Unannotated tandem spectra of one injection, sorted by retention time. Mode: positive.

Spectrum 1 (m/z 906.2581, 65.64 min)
147.0657	37
149.0448	475
167.0552	110
184.0731	999
185.0768	123
186.0775	29
207.0318	31
221.0842	613
225.0426	383
227.0215	21
239.0949	253
266.9986	37
281.0508	339
285.0093	279
295.1020	44
299.0614	432
341.0176	493
342.9958	20
344.9764	93
355.0699	965
359.0282	763
400.9841	131
415.0368	136
418.9956	76
429.0883	294
475.0033	33
489.0564	23

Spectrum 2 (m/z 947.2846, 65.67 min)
297.2978	85
397.2025	63
487.4541	65
492.4071	140
505.3020	107
516.5745	64
520.5983	111
546.4266	69
576.5309	104
593.4822	95
661.2142	99
662.5651	84
690.3271	67
695.4010	229
779.1375	82
784.7094	74
786.5636	75
797.1121	107
826.5609	79
843.0712	76
852.5018	94
861.5588	82
871.0177	112
883.8739	179
886.7173	439
887.7482	411
888.8693	251
889.6261	111
893.6250	96
901.6355	101
903.3812	167
904.5380	84
905.6931	120
928.8586	999
929.8236	374
931.9050	212

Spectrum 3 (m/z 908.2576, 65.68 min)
149.0447	970
151.0410	117
167.0550	195
184.0729	500
221.0842	940
222.0856	186
223.0802	162
225.0426	633
226.0425	159
227.0386	114
239.0945	428
281.0506	451
282.0511	131
283.0479	160
285.0093	503
286.0099	161
287.0052	146
299.0615	609
300.0632	219
301.0588	150
341.0178	611
342.0178	277
343.0155	266
355.0700	999
356.0704	520
357.0674	566
359.0280	930
360.0287	457
361.0271	436
400.9833	148
402.9817	127
415.0367	145
417.0356	119
429.0883	241
430.0908	130
431.0867	191

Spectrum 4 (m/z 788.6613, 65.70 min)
181.0223	30
184.0141	999
185.9895	42
339.4197	26
344.9298	29
392.3037	50
503.1232	94
504.5193	96
505.2738	103
506.0021	42
524.4003	26
536.5874	41
592.8556	32
603.7699	62
606.8044	23
647.6956	518
677.3541	56
701.4736	21
714.6521	21
718.5186	24
728.8434	26
729.5344	60
743.5063	21
746.4673	48
753.0568	67
758.6810	92
761.5488	30
767.9778	24
770.8417	401
771.6696	52
772.6433	68

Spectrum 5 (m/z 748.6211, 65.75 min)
184.0047	999
185.0256	152
186.0443	38
353.1974	46
364.3028	26
365.4053	23
493.5155	21
552.5061	24
565.5277	32
566.8254	22
580.2675	43
594.1064	25
625.3947	21
651.6191	43
667.3691	48
687.4977	22
705.6864	31
729.7733	35
730.7883	87
731.7788	85

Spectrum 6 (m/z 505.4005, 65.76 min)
95.0855	995
108.0442	999
109.1018	839
118.0705	485
151.1506	592
155.8905	446
166.9971	396
331.3390	464
352.7566	634
366.0067	464
421.8858	500

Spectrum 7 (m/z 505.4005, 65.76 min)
112.9658	71
151.1628	76
154.9376	62
181.1319	78
196.9921	96
237.2921	53
267.2782	81
275.1801	72
281.1193	63
283.1018	69
290.2382	98
291.2899	66
301.1691	169
305.1842	79
363.3560	69
365.8822	249
367.2385	162
379.4123	87
381.2296	137
386.2219	64
388.3882	100
409.4066	105
415.6555	135
417.2008	320
422.9066	164
427.2613	124
428.3853	69
445.1812	419
447.1089	226
453.9117	73
455.7653	72
459.5431	164
462.0921	158
463.4947	148
487.5009	999
488.3186	216

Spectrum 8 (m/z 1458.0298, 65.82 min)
574.4338	393
575.6249	286
576.6755	197
603.6658	199
604.6008	233
605.6630	461
646.5952	245
689.6373	191
703.7818	193
853.6183	386
855.2925	667
857.7722	247
865.4476	319
877.4484	279
878.6895	236
880.6978	709
881.6595	236
897.7410	335
994.1588	198
1045.7837	209
1094.8779	239
1152.3250	209
1167.1683	193
1239.4165	203
1256.9169	200
1290.1782	218
1294.4093	247
1308.0521	457
1362.7750	527
1372.3429	195
1396.1863	252
1413.3140	295
1419.4841	263
1429.6721	269
1439.5242	999
1440.3613	341

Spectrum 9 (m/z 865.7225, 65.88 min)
123.1169	22
124.9998	28
146.9817	116
184.0730	999
185.0767	100
283.2623	26
660.5869	22
681.5181	22
682.5244	236
682.6515	43

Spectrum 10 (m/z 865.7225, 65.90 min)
290.8628	154
520.4938	173
521.7297	133
541.2258	152
549.3755	86
555.2834	217
583.1416	114
588.1039	187
595.4900	85
597.3606	169
599.5560	120
610.4839	100
638.9303	139
649.8391	122
682.6210	728
683.5605	999
689.4387	84
711.1006	87
715.7616	192
741.7203	439
742.8975	263
751.4142	77
761.3152	111
768.6211	76
779.8928	168
806.5448	629
808.7828	81
820.7574	142
830.0400	240
831.0422	127
836.7036	175
847.8593	983
848.8295	392
853.5671	94
858.7195	129
860.9526	204

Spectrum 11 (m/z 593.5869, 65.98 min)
113.1340	83
123.1040	57
127.1177	111
137.1093	80
141.0649	151
155.1941	258
169.0749	229
183.1653	280
197.2391	291
211.2576	249
225.2716	331
239.2111	245
253.2164	52
255.2236	69
257.2408	49
263.2678	221
281.2772	999
297.3115	433
309.2960	717
310.3336	112
313.3900	56
319.3699	636
327.3914	188
337.3136	973
353.3695	173
399.0505	118
400.0623	60
533.2650	54
534.0198	280
557.6544	54
563.4169	51
574.6485	130
575.6332	459
577.2331	74
584.5791	157
585.2981	73

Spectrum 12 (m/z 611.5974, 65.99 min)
247.2052	66
281.1657	110
283.2935	108
311.6928	81
337.2362	153
355.0663	225
356.0485	852
363.2385	146
373.1974	153
378.3696	184
499.7723	279
512.5225	94
523.3591	167
531.9702	227
551.2344	257
593.5682	999

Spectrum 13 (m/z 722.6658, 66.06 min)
95.0859	54
101.9610	23
109.1012	39
121.1010	29
125.0001	72
133.0854	27
184.0729	999
185.0763	253
186.0773	118
247.2073	28
247.7509	26
292.2995	38
296.1774	21
310.3093	90
320.3292	35
327.1742	27
328.3199	31
331.2361	21
338.3427	50
339.2875	59
356.3473	25
363.8876	26
423.3830	43
451.6640	25
466.9801	22
495.2399	26
549.6859	24
595.5153	23
716.0734	22

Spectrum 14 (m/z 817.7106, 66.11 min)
184.0721	854
185.0567	90
313.0432	68
392.2672	96
463.2883	999
464.2512	79
465.4136	163
489.3476	59
492.3571	115
493.1596	106
520.7311	77
550.6815	64
552.4764	83
560.6266	72
565.2396	414
566.3285	95
580.3110	183
582.2861	83
605.3980	166
629.7300	72
633.3429	61
639.3736	117
647.7748	70
650.3783	108
684.4520	109
685.7777	122
693.8247	400
694.4829	78
719.6812	207
745.8159	135
758.7979	300
760.7140	111
781.9792	158
799.1361	342
800.6409	74
801.6112	218

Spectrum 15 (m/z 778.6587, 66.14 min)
184.0889	999
185.0894	287
186.0786	134
255.2698	33
392.3496	168
451.3529	28
479.4598	30
496.7509	28
522.5528	59
539.7496	79
551.6047	32
560.0868	31
565.6170	42
579.7585	21
588.8759	22
592.6774	40
593.6793	74
627.6152	21
654.7396	618
669.2203	22
719.3527	42
720.7715	38
722.6484	29
732.9380	33
743.6052	346
744.3070	28
746.4475	36
760.7296	180
761.6274	98
769.6194	22
770.8759	23
774.3395	26

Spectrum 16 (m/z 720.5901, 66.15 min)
184.0031	999
185.0418	61
325.3296	23
437.0170	25
454.4009	22
464.3604	22
527.1610	22
593.6392	38
594.5015	49
595.5122	68
623.5966	33
678.7578	30
685.2424	23
686.2812	22
702.8109	302
703.6855	76
704.4443	44

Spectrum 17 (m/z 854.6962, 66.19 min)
184.0016	999
185.0524	77
669.5751	25
713.8009	90
714.5499	22
777.6195	22
794.6815	24
795.6619	229
796.7904	34
811.7734	94
836.7571	124
837.7716	38
845.5865	58

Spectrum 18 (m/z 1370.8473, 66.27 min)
429.5000	209
665.4769	156
736.9042	190
749.6376	268
780.0061	181
794.5195	165
795.5715	155
796.6111	397
809.6526	313
823.5791	401
828.3978	217
831.6697	168
849.5938	186
1003.6996	158
1005.3406	158
1015.7396	199
1045.7219	239
1055.5038	205
1077.2400	388
1157.9440	168
1260.0281	175
1263.9116	224
1275.9995	199
1276.7566	172
1285.0858	291
1286.0620	181
1311.6989	414
1315.7261	463
1320.9175	457
1329.9539	337
1335.4236	261
1339.5463	256
1353.7212	999
1354.3271	751
1355.1204	429
1357.8384	241

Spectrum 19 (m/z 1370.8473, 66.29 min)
457.4379	146
688.5083	183
691.6101	172
698.0200	202
738.2230	108
825.5702	518
829.7722	155
835.6910	150
855.8517	303
869.8328	96
877.8136	129
893.8773	129
970.6154	184
1008.9749	141
1050.8024	162
1098.8385	163
1099.6637	114
1183.3939	106
1266.6488	139
1283.2839	125
1283.9692	273
1285.4674	102
1306.4489	131
1308.1100	168
1309.1061	162
1311.1060	150
1319.5092	105
1325.8213	300
1328.2339	152
1334.9824	286
1340.3264	136
1341.1455	131
1352.3901	999
1353.4785	922
1359.5403	141
1360.7775	207

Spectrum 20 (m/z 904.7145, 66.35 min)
184.0209	817
464.5450	123
492.4052	282
493.6648	174
496.2425	96
507.4389	97
520.3389	424
546.5287	150
606.5146	182
620.6554	95
622.0764	127
631.5035	249
632.7194	191
634.3831	124
635.5684	268
642.6844	104
649.7075	150
662.5370	162
676.7365	106
721.7080	371
774.4866	164
776.4438	95
779.5944	227
781.5099	88
827.4585	105
832.6342	100
833.6903	122
841.4443	130
844.0568	188
845.7106	646
846.6895	442
861.7848	481
869.8978	127
876.2592	192
886.0051	346
887.0549	999

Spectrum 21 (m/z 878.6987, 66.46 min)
183.9864	999
592.4997	40
604.6547	32
695.6918	34
737.7084	26
819.5953	256
820.5824	34
835.6665	41

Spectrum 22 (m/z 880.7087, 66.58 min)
184.0038	561
185.0518	43
186.0712	43
223.2029	21
265.3120	23
465.4704	26
466.3559	29
502.3353	20
520.4702	31
532.8735	54
572.2031	23
606.6700	33
640.6187	59
642.6205	27
686.8853	45
689.7755	53
697.6976	113
716.4275	24
734.8733	21
758.0348	50
782.7672	42
793.5066	91
795.9133	30
800.7169	46
821.6412	999
822.6182	29
837.7179	40
838.4355	25
851.4490	31
857.6305	43
862.2178	89
862.8888	179
863.6923	39
871.8091	86

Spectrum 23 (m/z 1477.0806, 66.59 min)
575.6382	29
599.4683	51
600.5565	28
601.6027	300
602.5688	370
603.6132	83
604.4436	55
628.6539	32
829.7012	24
849.6437	36
854.5790	22
855.5771	116
856.5415	69
857.5466	83
858.4448	23
868.8761	21
871.5759	34
872.8014	39
873.5723	314
874.5552	169
875.5076	999
876.5465	878
877.5614	113
878.4602	87
881.5856	81
882.4824	78
883.7925	52
899.6232	161
900.5253	82
901.4904	71
902.5337	25
1104.6709	26
1198.2859	21
1458.8049	54
1459.5170	34
1460.2227	20

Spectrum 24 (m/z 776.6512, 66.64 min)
183.9692	999
185.1020	29
538.5704	29
720.8737	43
733.4862	21
758.4478	66

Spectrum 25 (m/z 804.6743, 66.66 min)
184.0240	999
185.0071	321
185.9789	107
591.2864	37
786.7487	36

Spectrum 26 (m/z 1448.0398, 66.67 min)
576.6360	230
676.6212	189
788.0481	248
825.6099	221
847.5215	818
848.4655	482
849.5521	311
850.6614	243
852.7333	257
854.6385	235
873.5878	999
874.5657	503
875.5465	274
876.6041	254
877.6245	257
881.6301	313
904.8348	187
1169.1670	198
1280.8917	204
1295.4431	207
1323.8958	212
1346.2970	283
1349.3431	226
1363.9155	383
1374.5443	277
1385.8287	254
1388.5236	434
1389.2490	305
1396.5132	249
1405.4015	240
1413.3224	436
1414.3335	243
1430.3981	667
1431.2391	980
1431.9305	313
1439.5245	232

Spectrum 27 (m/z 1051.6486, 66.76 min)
939.6301	117
995.6564	999
996.6354	21

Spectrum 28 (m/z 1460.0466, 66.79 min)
608.3710	181
797.6863	133
833.6139	155
857.6631	233
859.6581	308
866.7844	191
875.4796	152
879.6793	216
882.0511	148
897.6993	332
941.3197	148
1055.2374	150
1163.9357	170
1192.8237	145
1229.4993	190
1244.0770	167
1278.6304	184
1293.7628	130
1337.9214	132
1346.0052	174
1348.5094	151
1366.6099	222
1374.9978	160
1381.8485	159
1394.6614	174
1399.7428	273
1400.3568	292
1404.4166	154
1414.6979	230
1423.1804	133
1425.2001	420
1427.7397	133
1430.0996	130
1433.5081	130
1439.4205	131
1442.5404	999

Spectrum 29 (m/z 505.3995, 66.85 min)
127.0288	39
207.0815	36
217.2649	61
227.2164	35
235.2088	72
249.2708	45
252.0774	61
253.1382	51
281.0540	42
282.0549	62
319.2059	51
332.2333	39
343.1089	75
366.6793	32
377.2625	52
379.3198	70
391.6569	36
393.3602	51
402.3847	38
417.3325	120
420.4473	33
445.2232	166
447.2375	236
450.2685	32
455.4392	41
459.1288	43
460.4608	41
469.2426	86
473.2116	32
477.7318	58
483.8143	42
484.4464	71
487.5013	999
488.3085	96
491.2808	32
496.1804	100

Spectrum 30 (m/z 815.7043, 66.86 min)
184.0593	999
185.0949	77
313.0898	41
340.8607	61
424.4955	60
503.9071	42
519.4961	90
520.4313	47
534.4225	36
543.6407	62
560.6981	96
563.1805	39
565.3686	105
589.2081	70
590.1190	74
605.3452	107
607.3609	135
621.5352	57
633.6350	84
675.8387	37
688.8088	126
693.7140	233
701.5425	91
706.9459	45
733.5581	69
739.5977	36
745.0392	75
756.9275	136
757.7056	204
770.8669	46
772.8009	56
779.3800	130
787.7122	272
798.8834	143
800.7061	235
811.4872	142

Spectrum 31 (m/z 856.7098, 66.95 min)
184.0227	999
185.2362	153
354.2768	56
385.1907	59
464.3691	52
490.7827	47
492.4458	61
547.4550	57
572.1489	62
573.1554	332
574.4908	49
585.9153	55
586.7151	44
593.5232	61
600.6027	139
632.1672	50
670.6179	67
673.6700	91
733.8425	99
740.8315	47
744.5463	54
769.4943	128
770.8800	45
772.5566	67
774.5824	56
797.6504	293
799.2976	196
812.2749	64
813.9221	191
815.0594	76
816.1433	56
828.6509	77
838.3019	350
838.9900	452
839.8990	145
847.4006	71

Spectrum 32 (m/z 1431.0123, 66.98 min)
553.3361	140
709.4257	157
713.5389	144
743.4594	139
752.0391	205
794.3644	103
811.7217	110
825.4417	127
836.5090	120
853.4146	259
854.6106	328
857.6624	233
892.9266	138
895.3060	165
900.5712	107
956.0709	113
970.3630	107
1028.8302	285
1069.9509	109
1129.7261	228
1179.8872	118
1232.3228	105
1271.9674	128
1304.6334	213
1338.1672	169
1343.3240	127
1357.2787	122
1365.3969	195
1367.7751	161
1372.2137	388
1372.9366	155
1373.6530	142
1410.4897	144
1414.1959	586
1415.1243	155
1431.0106	999

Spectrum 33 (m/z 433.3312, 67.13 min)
98.9843	999
208.9529	226
210.9498	291
212.9467	41
320.9193	60
322.9156	43

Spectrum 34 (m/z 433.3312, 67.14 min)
208.9619	73
210.9997	107
318.9812	74
320.9164	999
322.1951	32
322.8835	613
323.9297	50
394.9557	26
415.3658	82
416.4850	21
424.8825	27

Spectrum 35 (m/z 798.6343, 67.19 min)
623.2375	32
739.6294	999
740.6456	47
743.3643	32
779.9972	22
780.9297	137

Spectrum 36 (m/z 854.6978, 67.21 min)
183.9764	999
671.7537	26
794.5253	41
795.7297	150
836.8724	54
837.6178	21

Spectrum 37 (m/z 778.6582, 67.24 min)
140.9953	21
184.0678	57
212.2250	36
251.1641	25
282.2936	47
368.7440	75
396.3216	67
409.0864	33
411.9479	24
453.3752	20
465.5121	38
479.4550	34
483.3097	72
494.1879	30
534.5309	45
579.7516	76
595.5216	237
633.6619	42
647.2352	30
654.7795	999
656.4561	43
670.5107	61
677.2643	77
680.5485	132
719.9092	48
720.7493	96
722.6056	42
732.9348	68
736.8022	30
743.5476	36
746.0206	46
750.8065	41
757.1401	63
760.6450	322
762.7107	48

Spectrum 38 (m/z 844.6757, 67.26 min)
184.0142	219
311.2559	41
381.0759	89
395.2177	45
464.4937	39
533.6484	58
553.5197	54
579.2932	43
591.2939	230
593.2738	999
611.3046	105
616.6801	80
623.5613	69
633.3623	387
635.8290	82
641.6094	42
661.3837	88
693.5300	39
698.8281	63
705.4441	74
717.8713	46
720.6842	194
733.5852	53
740.9327	46
751.5195	40
775.3981	64
783.0286	43
784.4265	51
785.6322	300
808.9651	39
811.5626	57
814.1145	60
826.0731	155
826.9062	332
827.9415	70
837.8627	37

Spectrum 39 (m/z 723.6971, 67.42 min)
312.2844	70
341.1436	98
361.2945	189
364.3373	731
411.3087	60
438.4502	59
467.5206	73
471.2937	81
485.3121	63
487.4425	78
496.9755	66
499.5034	177
519.4440	80
543.7885	110
544.4821	119
578.7078	69
579.7290	69
583.6270	64
598.5259	109
599.4794	195
600.7399	83
606.5479	66
625.7278	102
626.6514	111
636.4014	86
662.4962	109
666.5070	68
680.9424	362
681.6415	624
685.8002	93
686.9747	132
691.7229	96
705.6256	226
706.8094	999
707.7257	235
721.2502	76

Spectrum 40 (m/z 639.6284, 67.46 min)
211.2423	340
369.1973	155
397.7248	128
445.2765	96
446.2384	167
459.6546	93
479.2949	219
481.0901	319
487.4012	122
525.4603	130
541.6265	121
565.6337	122
580.6314	257
583.1764	239
595.4982	152
620.8405	340
621.7263	999
622.7424	105
627.4524	113
629.1663	210
637.6295	102

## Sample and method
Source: Homo sapiens
Mass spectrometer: LTQ Orbitrap Velos
Sample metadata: time: 0 h; treatment: pandemic H1N1 influenza virus (Cal04); extract: MPLEx chloroform/methanol, organic phase (lipids); method: lipidomics LC-MS/MS, positive mode, C18 column, LTQ Orbitrap Velos; strain: Calu-3; material: cultured lung cells, lipid extract
Dataset: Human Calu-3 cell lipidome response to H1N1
